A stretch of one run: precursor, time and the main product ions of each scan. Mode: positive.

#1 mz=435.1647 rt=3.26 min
{57.0341;22% | 107.0493;16% | 153.0545;13% | 161.0593;19% | 167.0700;100% | 169.0492;11% | 183.0646;17% | 191.0699;16% | 197.0809;11% | 205.0859;9% | 207.0652;11% | 218.0560;14% | 233.0806;9% | 251.0905;16% | 267.1222;11% | 307.0961;15% | 324.0980;10% | 329.1001;12% | 335.0900;11% | 352.0940;17% | 367.1159;21% | 369.0974;15%}

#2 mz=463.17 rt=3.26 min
{107.0491;2% | 140.0465;7% | 155.0699;6% | 167.0700;9% | 223.1116;5% | 239.1062;4% | 251.1062;3% | 261.0904;22% | 262.0938;3% | 264.0775;2% | 279.1011;100% | 280.1045;13% | 291.1009;55% | 292.1046;9% | 309.1111;7% | 389.1748;12% | 390.1774;2% | 400.1296;3% | 405.1707;4% | 415.1535;13% | 416.1593;2% | 433.1638;8%}

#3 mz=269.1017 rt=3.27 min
{149.0598;26% | 166.0624;26% | 167.0701;25% | 177.0542;39% | 178.0622;39% | 179.0334;26% | 181.0857;58% | 193.0493;27% | 194.0572;29% | 206.0574;25% | 207.0292;49% | 207.0646;31% | 208.0723;26% | 209.0803;46% | 211.0600;66% | 222.0521;66% | 223.0600;46% | 223.0959;32% | 226.0832;100% | 237.0749;37% | 239.0910;51% | 254.1145;42%}

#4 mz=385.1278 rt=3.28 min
{114.0914;10% | 132.0570;17% | 133.0284;11% | 137.0597;14% | 147.0438;22% | 149.0595;10% | 160.0515;11% | 161.0596;26% | 165.0545;24% | 167.0700;15% | 177.0544;100% | 191.0703;11% | 192.0778;83% | 193.0491;11% | 235.0750;14% | 263.0697;17% | 280.0726;30% | 292.0721;11% | 293.0796;11% | 294.0877;11% | 307.0955;14% | 335.0912;10%}

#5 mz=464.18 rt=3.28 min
{140.0466;9% | 155.0700;10% | 167.0700;11% | 223.1111;6% | 251.1068;4% | 261.0906;24% | 262.0942;7% | 279.1012;100% | 280.1045;33% | 281.1076;4% | 291.1011;59% | 292.1046;21% | 309.1121;8% | 389.1745;11% | 390.1813;5% | 400.1300;3% | 401.1351;3% | 405.1715;3% | 415.1535;12% | 416.1573;6% | 433.1641;8% | 434.1666;5%}

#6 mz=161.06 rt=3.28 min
{79.0547;2% | 91.0545;2% | 103.0545;4% | 105.0701;17% | 115.0543;4% | 118.0414;11% | 131.0490;2% | 133.0647;100% | 134.0680;7% | 161.0595;10%}

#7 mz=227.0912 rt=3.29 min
{57.0341;100% | 58.0375;7% | 139.0388;5% | 156.0413;2% | 167.0698;2% | 171.0647;6% | 172.0684;1% | 177.0548;1% | 179.0337;2% | 194.0570;31% | 195.0605;8% | 209.0804;3% | 212.0680;1% | 227.0907;10%}

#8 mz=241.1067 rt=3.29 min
{57.0342;100% | 107.0491;5% | 131.0491;5% | 135.0803;15% | 145.0645;5% | 159.0432;6% | 163.0751;44% | 167.0699;7% | 170.0570;14% | 173.0596;6% | 185.0809;5% | 191.0700;19% | 192.0766;5% | 193.0494;40% | 195.1010;6% | 197.0443;8% | 208.0728;93% | 209.0759;7% | 211.0596;7% | 223.0961;20% | 226.0830;13% | 241.1067;9%}

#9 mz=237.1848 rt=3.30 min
{81.0703;4% | 95.0858;5% | 109.1013;5% | 111.0806;14% | 121.1011;5% | 123.1168;15% | 135.0804;4% | 135.1167;7% | 149.0959;34% | 159.1165;4% | 161.1323;12% | 163.1115;11% | 175.0387;4% | 176.0466;6% | 191.0705;5% | 204.0415;15% | 206.0935;7% | 207.0286;11% | 213.9228;5% | 219.1741;100% | 220.1774;13% | 222.0519;30%}

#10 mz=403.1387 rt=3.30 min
{132.0568;11% | 133.0286;20% | 133.0647;12% | 137.0596;34% | 147.0440;13% | 149.0598;14% | 160.0519;9% | 161.0237;12% | 161.0596;29% | 163.0395;11% | 163.0751;10% | 165.0546;100% | 167.0701;21% | 177.0546;85% | 178.0621;14% | 179.0703;12% | 180.0780;14% | 191.0702;15% | 192.0779;71% | 193.0495;29% | 263.0695;9% | 353.1011;9%}

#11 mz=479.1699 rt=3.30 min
{114.0914;2% | 147.0439;26% | 153.0544;9% | 167.0700;4% | 179.0703;5% | 215.1051;3% | 227.1066;5% | 239.1071;3% | 240.0769;5% | 253.1209;3% | 255.1012;100% | 256.1047;12% | 263.1068;3% | 265.1217;5% | 278.0920;3% | 281.1172;6% | 282.1239;3% | 283.0962;60% | 284.0997;8% | 291.1005;4% | 293.1174;6% | 309.1113;3%}

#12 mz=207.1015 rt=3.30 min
{67.0549;18% | 69.0704;11% | 79.0546;13% | 83.0860;19% | 91.0546;22% | 93.0702;13% | 105.0701;12% | 107.0493;48% | 109.0286;100% | 119.0856;11% | 121.0650;17% | 133.1011;23% | 143.0855;19% | 146.0363;11% | 161.0960;47% | 171.0800;16% | 176.0831;23% | 184.9692;10% | 189.0909;37% | 192.0413;15% | 193.0495;43% | 207.1008;20%}

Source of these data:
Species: Euphorbiaceae
Acquired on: Q-Exactive Plus
Study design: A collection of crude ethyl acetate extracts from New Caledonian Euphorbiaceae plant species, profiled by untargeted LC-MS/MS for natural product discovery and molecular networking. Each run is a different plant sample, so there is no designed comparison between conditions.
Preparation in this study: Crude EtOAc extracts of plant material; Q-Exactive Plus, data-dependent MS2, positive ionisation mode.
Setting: New Caledonia
Extract: ethyl acetate
Method: Q-Exactive Plus, ddMS2, positive mode
Material: plant crude extract
Data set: New Caledonian Euphorbiaceae part1
Tags: euphorbiaceae, new-caledonia
Repository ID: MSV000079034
